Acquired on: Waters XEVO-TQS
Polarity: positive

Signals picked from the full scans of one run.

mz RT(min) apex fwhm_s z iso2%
717.605 7.05 1.3e8 6 - -
717.541 7.05 1.3e8 6 - -
761.906 7.05 1.3e8 6 - -
760.433 7.05 1.3e8 16 - -
760.369 7.05 1.3e8 16 - -
673.687 7.05 1.3e8 6 - -
717.669 7.05 1.3e8 6 - -
761.842 7.05 1.3e8 6 - -
717.797 7.05 1.3e8 6 - -
762.034 7.05 1.3e8 6 - -
761.970 7.05 1.3e8 6 - -
806.270 7.05 1.3e8 6 - -
717.733 7.05 1.3e8 6 - -
762.162 7.05 1.3e8 6 - -
717.861 7.05 1.3e8 6 - -
673.751 7.05 1.3e8 8 - -
717.925 7.05 1.1e8 6 - -
762.226 7.05 1.1e8 8 - -
717.989 7.05 1.1e8 6 - -
671.703 7.05 1.0e8 8 - -
759.729 7.05 1.0e8 6 - -
673.943 7.05 9.2e7 10 - -
674.008 7.05 8.8e7 8 - -
718.181 7.05 8.7e7 6 - -
627.785 7.09 1.3e8 8 - -
627.849 7.09 1.3e8 8 - -
627.913 7.09 1.3e8 8 - -
627.977 7.09 1.3e8 10 - -
628.041 7.09 1.3e8 8 - -
628.105 7.09 1.3e8 8 - -
628.169 7.09 1.3e8 10 - -
628.233 7.09 1.3e8 10 - -
628.297 7.09 1.3e8 10 - -
628.489 7.09 1.3e8 8 - -
628.553 7.09 1.3e8 8 - -
628.617 7.09 1.3e8 8 - -
628.745 7.09 1.3e8 8 - -
628.809 7.09 1.3e8 8 - -
628.873 7.09 1.3e8 8 - -
628.937 7.09 1.3e8 8 - -
629.002 7.09 1.3e8 8 - -
629.066 7.09 1.3e8 8 - -
629.129 7.09 1.3e8 8 - -
628.681 7.09 1.3e8 8 - -
629.194 7.09 1.3e8 8 - -
629.258 7.09 1.3e8 8 - -
629.322 7.09 1.3e8 8 - -
629.450 7.09 1.3e8 8 - -
629.514 7.09 1.3e8 8 - -
629.578 7.09 1.3e8 8 - -
584.059 7.09 1.3e8 8 - -
584.123 7.09 1.3e8 8 - -
584.187 7.09 1.3e8 8 - -
584.251 7.09 1.3e8 8 - -
584.315 7.09 1.3e8 8 - -
584.379 7.09 1.3e8 8 - -
584.443 7.09 1.3e8 8 - -
584.827 7.09 1.3e8 6 - -
584.891 7.09 1.3e8 6 - -
583.995 7.09 1.3e8 8 - -
146.809 7.09 1.3e8 139 - -
146.745 7.09 1.3e8 137 - -
145.336 7.09 1.3e8 141 - -
147.194 7.09 1.3e8 133 - -
146.681 7.09 1.3e8 128 - -
539.948 7.09 1.3e8 6 - -
540.460 7.09 1.3e8 6 - -
540.524 7.09 1.3e8 6 - -
540.588 7.09 1.3e8 6 - -
673.815 7.09 1.3e8 8 - -
146.489 7.12 1.2e8 110 - -
147.322 7.12 1.1e8 116 - -
146.617 7.15 1.3e8 126 - -
145.400 7.15 1.3e8 118 - -
144.440 7.19 1.3e8 37 - -
361.383 7.26 1.3e8 167 - -
678.105 7.29 1.3e8 8 - -
678.041 7.29 1.3e8 8 - -
678.169 7.29 1.3e8 8 - -
590.653 7.29 1.3e8 8 - -
590.717 7.29 1.3e8 6 - -
634.251 7.29 1.3e8 10 - -
634.315 7.29 1.3e8 10 - -
634.379 7.29 1.3e8 10 - -
634.443 7.29 1.3e8 10 - -
634.507 7.29 1.3e8 10 - -
634.571 7.29 1.3e8 10 - -
634.635 7.29 1.3e8 10 - -
634.699 7.29 1.3e8 10 - -
634.827 7.29 1.3e8 8 - -
634.891 7.29 1.3e8 6 - -
634.187 7.29 1.3e8 10 - -
634.123 7.29 1.3e8 10 - -
633.931 7.29 1.3e8 6 - -
633.995 7.29 1.3e8 10 - -
634.059 7.29 1.3e8 10 - -
678.553 7.29 1.3e8 8 - -
678.489 7.29 1.3e8 8 - -
678.425 7.29 1.3e8 8 - -
678.361 7.29 1.3e8 8 - -
